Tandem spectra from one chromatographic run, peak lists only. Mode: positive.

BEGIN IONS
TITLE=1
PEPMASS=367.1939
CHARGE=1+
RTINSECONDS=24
86.0598 36
94.0617 100
113.9585 27
121.0727 53
END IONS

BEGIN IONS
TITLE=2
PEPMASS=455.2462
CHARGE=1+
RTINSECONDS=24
62.9806 24
79.0710 31
81.0178 16
95.0557 16
96.0345 100
96.0771 29
109.0935 10
110.0805 33
156.8891 5
196.0940 17
END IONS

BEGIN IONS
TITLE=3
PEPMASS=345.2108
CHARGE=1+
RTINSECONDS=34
53.0330 9
55.0110 29
55.0465 6
56.0423 20
59.0421 37
60.0447 9
69.0242 100
70.0558 21
72.0348 9
87.0338 9
94.0528 11
97.0618 8
98.0468 13
134.0374 5
END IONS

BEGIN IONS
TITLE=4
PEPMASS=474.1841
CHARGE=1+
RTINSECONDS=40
69.0325 86
95.0335 100
112.0481 38
122.0560 23
124.0501 14
128.9225 23
153.0965 21
156.0680 37
181.0316 24
191.1116 30
213.8316 22
219.1119 16
234.0371 28
283.1280 19
END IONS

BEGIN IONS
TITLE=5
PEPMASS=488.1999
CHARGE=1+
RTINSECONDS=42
67.0537 74
69.0298 63
80.0494 54
97.0814 42
116.0680 55
123.0271 100
124.9758 69
132.0232 64
132.0439 53
139.0797 45
177.0063 60
196.0856 41
200.8102 43
308.1751 60
END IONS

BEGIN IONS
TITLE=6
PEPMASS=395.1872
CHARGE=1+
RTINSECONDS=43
81.0323 61
86.9989 16
94.0579 71
95.0470 36
97.9642 23
126.0103 21
128.8724 26
131.0710 41
158.0174 100
163.9790 37
165.0523 14
169.8579 65
176.9604 37
181.8370 14
END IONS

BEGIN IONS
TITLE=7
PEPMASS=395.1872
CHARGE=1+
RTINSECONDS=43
55.0161 19
67.0519 100
72.0484 88
89.0360 49
91.0557 40
102.0135 53
106.0284 92
119.0344 24
136.0420 36
136.0721 71
147.0902 36
155.8961 37
255.8400 91
369.8737 8
END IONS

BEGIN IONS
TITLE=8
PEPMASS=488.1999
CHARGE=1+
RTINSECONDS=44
69.0347 100
72.0781 44
72.9348 27
103.0314 34
112.0721 51
116.9196 86
118.0837 25
153.0971 44
164.0719 26
190.0219 35
197.0900 26
241.1036 22
283.1224 35
308.1475 28
END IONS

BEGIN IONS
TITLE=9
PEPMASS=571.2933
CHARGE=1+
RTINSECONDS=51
69.0153 42
123.0422 36
164.0350 33
241.0555 56
242.0619 35
254.1014 32
261.0547 36
278.0813 100
295.0584 47
304.0933 59
322.1129 91
339.1300 88
371.1229 35
393.1237 38
END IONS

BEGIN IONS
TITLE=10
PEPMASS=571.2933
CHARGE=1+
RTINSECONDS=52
94.0031 36
136.0393 43
165.0636 62
182.0390 35
261.0693 40
293.0813 38
296.0928 61
304.0935 71
322.1065 37
323.0988 79
324.0772 60
339.1331 100
340.1418 48
367.1185 45
END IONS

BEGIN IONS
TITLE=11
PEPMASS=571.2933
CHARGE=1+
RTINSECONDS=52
153.0325 23
180.0299 26
264.0788 26
274.9884 28
282.0782 29
296.1022 24
321.1205 27
322.1125 55
339.1309 100
349.1133 26
350.0879 40
367.1202 28
377.0980 23
455.1513 41
END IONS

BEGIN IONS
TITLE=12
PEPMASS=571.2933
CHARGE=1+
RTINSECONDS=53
109.0313 36
209.0461 34
267.0700 75
296.0932 58
297.0727 40
305.0751 38
321.1263 36
322.1024 100
323.0938 49
339.1289 86
359.0915 70
393.1429 47
455.1463 35
455.1626 34
END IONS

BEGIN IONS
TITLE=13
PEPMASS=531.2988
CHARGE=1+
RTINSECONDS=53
69.0199 100
71.0322 8
81.0562 8
84.0654 10
86.0417 66
89.0400 23
94.0434 10
99.0226 31
112.0523 41
116.0470 20
129.0741 8
134.0526 14
140.0416 10
179.0848 10
END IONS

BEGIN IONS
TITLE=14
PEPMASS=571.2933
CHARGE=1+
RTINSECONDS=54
136.0420 42
166.0436 54
167.0379 38
174.0332 42
197.0576 45
254.0922 48
279.0876 39
287.0712 44
296.1002 42
306.0928 60
322.1121 50
324.0859 53
339.1278 100
367.1064 46
END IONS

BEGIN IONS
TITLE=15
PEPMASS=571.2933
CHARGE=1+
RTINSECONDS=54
120.9982 21
125.0143 19
137.0333 22
161.0701 30
196.0466 20
205.0453 21
254.0842 31
296.0961 41
298.0831 20
323.1026 26
330.0959 23
339.1191 100
349.1102 20
368.0992 21
END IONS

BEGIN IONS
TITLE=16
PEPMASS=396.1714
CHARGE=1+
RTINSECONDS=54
55.0427 38
62.9159 100
69.0186 65
81.0148 44
82.0476 39
102.9216 34
103.9438 31
108.0543 56
110.0347 58
115.9292 43
128.9302 51
129.9413 51
176.9191 39
187.9688 32
END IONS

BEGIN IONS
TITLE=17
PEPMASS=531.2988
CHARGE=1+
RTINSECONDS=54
69.0173 100
70.0107 13
71.0316 20
82.0479 17
84.0651 10
86.0399 65
89.0370 25
99.0210 49
112.0493 47
116.0431 12
142.0536 16
160.0585 12
162.0630 13
180.0607 14
END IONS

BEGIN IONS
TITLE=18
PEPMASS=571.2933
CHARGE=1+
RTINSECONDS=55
71.0463 42
122.0518 39
123.0377 35
187.9965 30
208.1430 28
223.1016 23
254.1420 24
339.1953 100
352.1949 30
353.1767 37
377.1657 28
412.2102 23
438.2332 28
455.2431 36
END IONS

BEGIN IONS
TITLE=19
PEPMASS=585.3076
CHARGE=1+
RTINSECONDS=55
69.0313 42
111.0367 25
112.0449 25
163.1328 24
181.0926 24
249.1320 31
255.1221 47
280.1282 38
296.1509 100
322.1693 48
339.1927 23
349.1694 25
393.1968 26
411.2099 24
END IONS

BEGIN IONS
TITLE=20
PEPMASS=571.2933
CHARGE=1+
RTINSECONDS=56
114.0632 94
155.9158 37
174.0045 68
227.0448 58
278.0836 49
279.0709 47
282.0813 39
282.1078 63
296.0588 43
305.0873 45
321.1067 37
322.1028 67
332.0739 52
339.1167 100
END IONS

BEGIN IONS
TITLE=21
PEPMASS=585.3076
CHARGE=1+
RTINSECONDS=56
69.0354 48
191.9906 42
193.0788 59
218.1176 44
237.1291 62
238.0687 61
238.1893 46
241.1133 43
288.1357 59
296.1584 88
321.1852 100
322.1691 48
327.1372 60
339.1918 63
END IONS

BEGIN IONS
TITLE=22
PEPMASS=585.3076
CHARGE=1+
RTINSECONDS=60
82.9793 61
99.0417 57
125.0695 56
172.9935 89
180.0951 56
199.9706 81
202.0422 52
278.1412 86
308.1647 53
321.1874 100
339.1958 83
353.2000 74
353.2219 52
382.1784 61
END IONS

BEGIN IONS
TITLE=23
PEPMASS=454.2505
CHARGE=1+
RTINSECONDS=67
94.0410 34
96.0419 36
123.0852 41
130.0270 26
136.0268 100
154.0258 27
169.0273 32
171.0170 46
172.0304 54
186.0523 39
190.0399 38
217.0343 30
217.0506 42
277.1018 45
END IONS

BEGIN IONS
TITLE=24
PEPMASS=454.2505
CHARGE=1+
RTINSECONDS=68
54.0186 50
55.0067 28
69.0175 28
86.0369 41
92.0243 28
94.0403 100
130.0305 44
143.0328 27
147.0118 21
154.0224 31
172.0292 27
200.0145 54
200.0344 23
217.0372 36
END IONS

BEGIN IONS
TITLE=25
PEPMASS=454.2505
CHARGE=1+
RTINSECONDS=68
54.0169 36
77.0192 49
94.0387 39
96.0167 54
96.0522 31
99.0264 27
117.0383 31
123.0308 28
171.0233 29
172.0277 47
174.0240 27
187.0288 28
200.0126 57
217.0372 100
END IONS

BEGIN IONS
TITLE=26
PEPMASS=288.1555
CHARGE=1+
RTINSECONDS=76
66.9886 14
68.0211 18
74.9892 32
75.9788 42
77.0067 100
79.0208 11
89.0045 57
91.0210 11
103.0098 10
104.9867 51
104.9999 18
126.9992 20
128.0015 22
243.9907 30
END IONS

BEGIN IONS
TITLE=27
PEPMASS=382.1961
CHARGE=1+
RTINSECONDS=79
55.0024 4
55.0378 8
56.0337 5
67.0380 13
77.0169 100
78.0206 6
86.0727 9
93.0293 5
94.0382 22
95.0225 47
122.0252 15
123.0299 6
150.0137 43
151.0121 4
END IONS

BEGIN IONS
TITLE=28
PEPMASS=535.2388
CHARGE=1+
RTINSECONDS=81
55.0027 28
184.0258 26
186.0057 15
186.0382 14
212.0115 78
213.0150 21
214.0262 37
217.0131 23
225.9857 20
239.9990 100
243.9945 19
258.0094 16
285.0049 15
303.0128 20
END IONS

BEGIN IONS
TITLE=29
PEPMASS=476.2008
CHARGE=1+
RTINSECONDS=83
54.9992 100
73.0040 73
77.0108 16
79.0289 24
86.0674 27
100.9900 18
106.0292 18
107.0122 34
111.0167 12
132.0336 13
134.0159 37
159.9879 12
160.0209 47
162.0007 39
END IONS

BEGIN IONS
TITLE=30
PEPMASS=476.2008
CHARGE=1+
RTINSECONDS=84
54.9981 100
56.0293 14
57.0123 8
73.0015 29
77.0097 10
79.0252 26
86.0649 16
106.0249 19
107.0091 22
134.0110 17
146.0050 12
160.0198 28
161.9958 24
188.0007 26
END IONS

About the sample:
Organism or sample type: Antarctic bacteria
MS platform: Agilent QTOF
Preparation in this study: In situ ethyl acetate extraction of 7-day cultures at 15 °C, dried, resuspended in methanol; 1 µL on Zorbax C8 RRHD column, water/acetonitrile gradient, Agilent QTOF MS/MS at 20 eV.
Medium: IMA
Dataset: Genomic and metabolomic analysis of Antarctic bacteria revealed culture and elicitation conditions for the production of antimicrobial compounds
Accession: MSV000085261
